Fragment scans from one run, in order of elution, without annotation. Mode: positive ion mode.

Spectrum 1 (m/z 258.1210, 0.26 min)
Intense, >50%:
104.1122; 125.0045; 184.0775
Moderate, 10-50%:
86.1018; 98.9895
Faint, <10%:
84.0866; 105.1147; 143.0185; 147.0184; 166.0678; 185.0804; 195.1180; 212.1051; 213.1288

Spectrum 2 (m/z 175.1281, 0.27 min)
Intense, >50%:
70.0714
Moderate, 10-50%:
113.0752; 116.0746; 130.1021
Faint, <10%:
71.0549; 71.0750; 72.0873; 84.0866; 98.0644; 114.0618; 119.0232; 158.0957; 159.0808

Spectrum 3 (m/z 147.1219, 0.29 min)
Intense, >50%:
84.0862
Moderate, 10-50%:
84.0500; 100.1165
Faint, <10%:
67.0600; 70.0710; 85.0336; 85.0531; 85.0931; 87.0498; 102.0609; 133.0406

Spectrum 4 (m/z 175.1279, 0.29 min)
Intense, >50%:
70.0711
Moderate, 10-50%:
84.0858; 98.0646; 116.0761; 130.1022
Faint, <10%:
68.0558; 72.0871; 101.0133; 113.0750; 119.0235; 143.0205; 158.0967; 161.0333; 175.1247

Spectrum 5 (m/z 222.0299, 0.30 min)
Intense, >50%:
162.9978; 189.0042; 189.0406
Moderate, 10-50%:
102.0145; 120.0245; 121.0214; 130.0080; 148.0190; 149.0175; 153.0164; 170.9949; 171.0293; 190.9927; 218.9868

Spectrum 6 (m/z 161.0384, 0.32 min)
Intense, >50%:
103.0290; 121.0391; 133.0385; 151.0495
Moderate, 10-50%:
83.0552; 85.0193; 86.9985; 101.0654; 105.0086; 115.0291; 119.0226; 123.0183; 131.0229; 156.9787

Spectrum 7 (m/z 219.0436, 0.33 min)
Intense, >50%:
101.0136; 119.0233; 129.0076; 147.0180
Moderate, 10-50%:
113.0131; 121.0215; 131.0229; 137.0337; 143.0233; 149.0159; 149.0327; 161.0337; 162.9975; 190.9931

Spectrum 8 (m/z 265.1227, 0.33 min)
Intense, >50%:
122.0760
Moderate, 10-50%:
144.0523; 190.9928; 218.9874
Faint, <10%:
81.0507; 98.9809; 119.0229; 123.0784; 143.0231; 147.0176; 161.0340; 162.9972; 173.0347; 220.9846

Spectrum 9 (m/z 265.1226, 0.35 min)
Intense, >50%:
122.0758
Moderate, 10-50%:
144.0522; 218.9869
Faint, <10%:
81.0506; 98.9805; 119.0238; 123.0790; 129.0080; 147.0183; 155.0233; 161.0339; 162.9991; 173.0340; 190.9931

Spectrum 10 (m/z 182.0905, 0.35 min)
Intense, >50%:
91.0598; 119.0539; 136.0807
Moderate, 10-50%:
95.0543; 107.0543; 113.0135; 123.0485; 131.0235; 149.0340
Faint, <10%:
104.1117; 105.0492; 118.0701; 147.0482; 174.9905

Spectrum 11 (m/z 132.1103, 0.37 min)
Intense, >50%:
84.0864; 86.1019
Moderate, 10-50%:
70.0721; 84.0509; 112.0251
Faint, <10%:
69.0759; 85.0150; 86.0802; 87.1078; 88.9937; 123.0842

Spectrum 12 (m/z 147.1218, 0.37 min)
Intense, >50%:
84.0500; 84.0864
Moderate, 10-50%:
85.0925; 100.1171
Faint, <10%:
61.0174; 70.0724; 85.0312; 86.0993; 86.9978; 87.0499; 101.1197; 102.0611; 105.0085; 119.0548

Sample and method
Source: Mus musculus
MS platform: impact
Study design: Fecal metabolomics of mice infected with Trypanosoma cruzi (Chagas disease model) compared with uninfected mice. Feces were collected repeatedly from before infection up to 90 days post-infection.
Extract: 50% methanol
Material: feces
Infection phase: post
Method: LC-MS C18 positive ESI, maXis Impact
Treatment: Trypanosoma cruzi infection (CL+Luc)
Time: day 28 post-infection
Health: Chagas disease (infected)
Latitude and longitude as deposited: 32.84 N, 117.26 W
MassIVE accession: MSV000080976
